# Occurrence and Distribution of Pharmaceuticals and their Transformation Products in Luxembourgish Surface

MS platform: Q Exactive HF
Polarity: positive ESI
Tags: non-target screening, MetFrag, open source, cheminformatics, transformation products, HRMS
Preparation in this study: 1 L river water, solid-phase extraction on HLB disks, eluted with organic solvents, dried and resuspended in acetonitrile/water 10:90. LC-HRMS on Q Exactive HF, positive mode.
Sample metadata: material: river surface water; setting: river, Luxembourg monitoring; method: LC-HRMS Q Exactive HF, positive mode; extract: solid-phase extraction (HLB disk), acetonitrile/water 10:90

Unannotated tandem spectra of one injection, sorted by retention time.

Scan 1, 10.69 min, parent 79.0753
strong (>30%): 61.011 63.998
medium (5-30%): 62.019
weak (<5%): 62.990

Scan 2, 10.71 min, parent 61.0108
strong (>30%): 61.011 61.040 61.065
medium (5-30%): 61.084

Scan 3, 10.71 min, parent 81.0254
strong (>30%): 63.007 65.994
medium (5-30%): 64.014
weak (<5%): 64.986 79.054

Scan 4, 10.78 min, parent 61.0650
strong (>30%): 61.011 61.040 61.065
medium (5-30%): 61.084
weak (<5%): 59.967

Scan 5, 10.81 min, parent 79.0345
strong (>30%): 61.011 63.998
medium (5-30%): 62.019
weak (<5%): 62.990

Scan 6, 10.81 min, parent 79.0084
strong (>30%): 61.011 63.998
medium (5-30%): 62.019
weak (<5%): 62.990

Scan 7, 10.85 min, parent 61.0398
strong (>30%): 61.011 61.040 61.065
medium (5-30%): 61.084

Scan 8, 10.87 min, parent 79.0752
strong (>30%): 61.011 63.998
medium (5-30%): 62.019
weak (<5%): 62.990

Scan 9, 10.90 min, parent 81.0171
strong (>30%): 65.994 81.017
medium (5-30%): 63.007
weak (<5%): 64.014 64.986 79.054

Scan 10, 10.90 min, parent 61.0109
strong (>30%): 61.011 61.040 61.065
medium (5-30%): 61.084

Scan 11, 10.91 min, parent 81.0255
strong (>30%): 63.007 65.994
medium (5-30%): 64.014
weak (<5%): 64.986 79.054

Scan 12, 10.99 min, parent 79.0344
strong (>30%): 61.011 63.998
medium (5-30%): 62.019
weak (<5%): 62.990

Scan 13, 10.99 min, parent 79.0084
strong (>30%): 61.011 63.998
medium (5-30%): 62.019
weak (<5%): 62.990

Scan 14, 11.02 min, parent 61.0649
strong (>30%): 61.011 61.040 61.065
medium (5-30%): 61.084

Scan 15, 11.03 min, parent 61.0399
strong (>30%): 61.011 61.040 61.065
medium (5-30%): 61.084

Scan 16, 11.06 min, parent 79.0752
strong (>30%): 61.011 63.998
medium (5-30%): 62.019
weak (<5%): 62.990

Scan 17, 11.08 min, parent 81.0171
strong (>30%): 65.994 81.017
medium (5-30%): 63.007 64.014
weak (<5%): 64.986 79.054

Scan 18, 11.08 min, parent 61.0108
strong (>30%): 61.011 61.040 61.065
medium (5-30%): 61.084

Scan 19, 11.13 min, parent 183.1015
strong (>30%): 99.044 123.081 137.096 165.091 183.102
medium (5-30%): 95.049 95.086 109.065 109.101 127.076 150.951 151.039 155.107 165.055

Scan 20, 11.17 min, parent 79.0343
strong (>30%): 61.011 63.998
medium (5-30%): 62.019
weak (<5%): 62.990

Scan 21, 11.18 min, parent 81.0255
strong (>30%): 63.007 65.994
medium (5-30%): 64.014
weak (<5%): 64.986 79.054

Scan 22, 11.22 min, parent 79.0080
strong (>30%): 61.011 63.998
medium (5-30%): 62.019
weak (<5%): 62.990

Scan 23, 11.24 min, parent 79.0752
strong (>30%): 61.011 63.998
medium (5-30%): 62.019
weak (<5%): 62.990

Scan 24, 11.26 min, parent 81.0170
strong (>30%): 65.994 81.017
medium (5-30%): 63.007 64.014
weak (<5%): 64.986 79.054

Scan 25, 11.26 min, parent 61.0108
strong (>30%): 61.011 61.040 61.065
medium (5-30%): 61.084

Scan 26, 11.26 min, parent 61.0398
strong (>30%): 61.011 61.040 61.065
medium (5-30%): 61.084

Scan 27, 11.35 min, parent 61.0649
strong (>30%): 61.011 61.040 61.065
medium (5-30%): 61.084

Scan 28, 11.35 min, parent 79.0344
strong (>30%): 61.011 63.998
medium (5-30%): 62.019
weak (<5%): 62.990

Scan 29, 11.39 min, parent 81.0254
strong (>30%): 63.007 65.994
medium (5-30%): 64.014
weak (<5%): 64.986 79.054

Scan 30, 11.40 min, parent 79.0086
strong (>30%): 61.011 63.998
medium (5-30%): 62.019
weak (<5%): 62.990

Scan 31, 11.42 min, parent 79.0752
strong (>30%): 61.011 63.998
medium (5-30%): 62.019
weak (<5%): 62.990

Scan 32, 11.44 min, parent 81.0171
strong (>30%): 65.994 81.017
medium (5-30%): 63.007
weak (<5%): 64.014 64.986 79.054

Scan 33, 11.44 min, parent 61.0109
strong (>30%): 61.011 61.040 61.065
medium (5-30%): 61.084

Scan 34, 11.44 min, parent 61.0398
strong (>30%): 61.011 61.040 61.065
medium (5-30%): 61.084

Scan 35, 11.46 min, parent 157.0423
strong (>30%): 120.076 157.042
medium (5-30%): 119.069
weak (<5%): 92.058 129.028 129.070 142.078

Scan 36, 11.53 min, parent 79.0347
strong (>30%): 61.011 63.998
medium (5-30%): 62.019
weak (<5%): 62.990

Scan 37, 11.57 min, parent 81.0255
strong (>30%): 63.007 65.994
medium (5-30%): 64.014
weak (<5%): 64.986 79.054

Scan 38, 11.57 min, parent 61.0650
strong (>30%): 61.011 61.040 61.065
medium (5-30%): 61.084

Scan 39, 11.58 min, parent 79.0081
strong (>30%): 61.011 63.998
medium (5-30%): 62.019
weak (<5%): 62.990

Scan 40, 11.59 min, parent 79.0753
strong (>30%): 61.011 63.998
medium (5-30%): 62.019
weak (<5%): 62.990

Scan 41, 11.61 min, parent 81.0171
strong (>30%): 65.994 81.017
medium (5-30%): 63.007 64.014
weak (<5%): 64.986 79.054

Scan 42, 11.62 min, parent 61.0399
strong (>30%): 61.011 61.040 61.065
medium (5-30%): 61.084

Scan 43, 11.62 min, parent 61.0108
strong (>30%): 61.011 61.040 61.065
medium (5-30%): 61.084

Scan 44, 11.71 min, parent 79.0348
strong (>30%): 61.011 63.998
medium (5-30%): 62.019
weak (<5%): 62.990

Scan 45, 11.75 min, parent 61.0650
strong (>30%): 61.011 61.040 61.065
medium (5-30%): 61.084

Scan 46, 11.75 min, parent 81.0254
strong (>30%): 63.007 65.994
medium (5-30%): 64.014
weak (<5%): 64.986 79.054

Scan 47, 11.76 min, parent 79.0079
strong (>30%): 61.011 63.998
medium (5-30%): 62.019
weak (<5%): 62.990

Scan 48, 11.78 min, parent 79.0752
strong (>30%): 61.011 63.998
medium (5-30%): 62.019
weak (<5%): 62.990

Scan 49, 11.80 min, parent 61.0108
strong (>30%): 61.011 61.040 61.065
medium (5-30%): 61.084

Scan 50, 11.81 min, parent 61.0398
strong (>30%): 61.011 61.040 61.065
medium (5-30%): 61.084

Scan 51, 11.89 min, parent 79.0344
strong (>30%): 61.011 63.998
medium (5-30%): 62.019
weak (<5%): 62.990

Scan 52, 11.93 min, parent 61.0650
strong (>30%): 61.011 61.040 61.065
medium (5-30%): 61.084

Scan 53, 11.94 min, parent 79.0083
strong (>30%): 61.011 63.998
medium (5-30%): 62.019
weak (<5%): 62.990

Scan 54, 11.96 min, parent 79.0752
strong (>30%): 61.011 63.998
medium (5-30%): 62.019
weak (<5%): 62.990

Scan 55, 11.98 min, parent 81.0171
strong (>30%): 65.994 81.017
medium (5-30%): 63.007
weak (<5%): 64.014 64.986 79.054

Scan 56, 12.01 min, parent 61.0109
strong (>30%): 61.011 61.040 61.065
medium (5-30%): 61.084

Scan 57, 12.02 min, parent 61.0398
strong (>30%): 61.011 61.040 61.065
medium (5-30%): 61.084

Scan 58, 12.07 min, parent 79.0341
strong (>30%): 61.011 63.998
medium (5-30%): 62.019
weak (<5%): 62.990

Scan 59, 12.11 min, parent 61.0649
strong (>30%): 61.011 61.040 61.065
medium (5-30%): 61.084

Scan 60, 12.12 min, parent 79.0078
strong (>30%): 61.011 63.998
medium (5-30%): 62.019
weak (<5%): 62.990

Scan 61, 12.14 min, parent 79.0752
strong (>30%): 61.011 63.998
medium (5-30%): 62.019
weak (<5%): 62.990

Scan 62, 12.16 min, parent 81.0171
strong (>30%): 65.994 81.017
medium (5-30%): 63.007
weak (<5%): 64.014 64.986 79.054

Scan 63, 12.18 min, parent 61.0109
strong (>30%): 61.011 61.040 61.065
medium (5-30%): 61.084

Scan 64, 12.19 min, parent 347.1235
strong (>30%): 287.103 301.119 347.127
medium (5-30%): 138.055 166.050 182.081 226.086 241.097 268.097 269.093 283.109 286.107 311.103 319.130

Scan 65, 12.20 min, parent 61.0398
strong (>30%): 61.011 61.040 61.065
medium (5-30%): 61.084

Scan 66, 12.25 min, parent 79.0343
strong (>30%): 61.011 63.998
medium (5-30%): 62.019
weak (<5%): 62.990

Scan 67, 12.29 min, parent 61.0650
strong (>30%): 61.011 61.040 61.065
medium (5-30%): 61.084

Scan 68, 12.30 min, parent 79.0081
strong (>30%): 61.011 63.998
medium (5-30%): 62.019
weak (<5%): 62.990

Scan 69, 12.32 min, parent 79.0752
strong (>30%): 61.011 63.998
medium (5-30%): 62.019
weak (<5%): 62.990

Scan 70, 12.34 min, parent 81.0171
strong (>30%): 65.994 81.017
medium (5-30%): 63.007
weak (<5%): 64.014 64.986 79.054

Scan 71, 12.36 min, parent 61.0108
strong (>30%): 61.011 61.040 61.065
medium (5-30%): 61.084

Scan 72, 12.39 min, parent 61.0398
strong (>30%): 61.011 61.040 61.065
medium (5-30%): 61.084

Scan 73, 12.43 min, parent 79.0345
strong (>30%): 61.011 63.998
medium (5-30%): 62.019
weak (<5%): 62.990

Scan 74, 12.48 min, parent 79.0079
strong (>30%): 61.011 63.998
medium (5-30%): 62.019
weak (<5%): 62.990

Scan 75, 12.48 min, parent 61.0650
strong (>30%): 61.011 61.040 61.065
medium (5-30%): 61.084

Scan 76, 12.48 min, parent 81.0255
strong (>30%): 63.007 65.994
medium (5-30%): 64.014
weak (<5%): 64.986 79.054

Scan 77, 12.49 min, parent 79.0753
strong (>30%): 61.011 63.998
medium (5-30%): 62.019
weak (<5%): 62.990

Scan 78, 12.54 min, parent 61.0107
strong (>30%): 61.011 61.040 61.065
medium (5-30%): 61.084

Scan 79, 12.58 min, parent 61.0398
strong (>30%): 61.011 61.040 61.065
medium (5-30%): 61.084

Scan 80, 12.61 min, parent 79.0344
strong (>30%): 61.011 63.998
medium (5-30%): 62.019
weak (<5%): 62.990

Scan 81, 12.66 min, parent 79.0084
strong (>30%): 61.011 63.998
medium (5-30%): 62.019
weak (<5%): 62.990

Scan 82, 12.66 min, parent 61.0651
strong (>30%): 61.011 61.040 61.065
medium (5-30%): 61.084

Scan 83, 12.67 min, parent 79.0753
strong (>30%): 61.011 63.998
medium (5-30%): 62.019
weak (<5%): 62.990

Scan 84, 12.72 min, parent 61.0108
strong (>30%): 61.011 61.040 61.065
medium (5-30%): 61.084

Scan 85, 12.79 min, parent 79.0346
strong (>30%): 61.011 63.998
medium (5-30%): 62.019
weak (<5%): 62.990

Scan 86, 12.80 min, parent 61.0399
strong (>30%): 61.011 61.040 61.065
medium (5-30%): 61.084

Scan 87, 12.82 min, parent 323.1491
strong (>30%): 217.086 217.123 231.102 259.097 259.133 277.107 277.143 305.100 305.137 323.146
medium (5-30%): 203.107 231.138 245.118 263.129

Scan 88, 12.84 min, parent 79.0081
strong (>30%): 61.011 63.998
medium (5-30%): 62.019
weak (<5%): 62.990

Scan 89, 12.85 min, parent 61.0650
strong (>30%): 61.011 61.040 61.065
medium (5-30%): 61.084

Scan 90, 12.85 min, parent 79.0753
strong (>30%): 61.011 63.998
medium (5-30%): 62.019
weak (<5%): 62.990

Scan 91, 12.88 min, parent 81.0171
strong (>30%): 65.994 81.017
medium (5-30%): 63.007 64.014
weak (<5%): 64.986 79.054
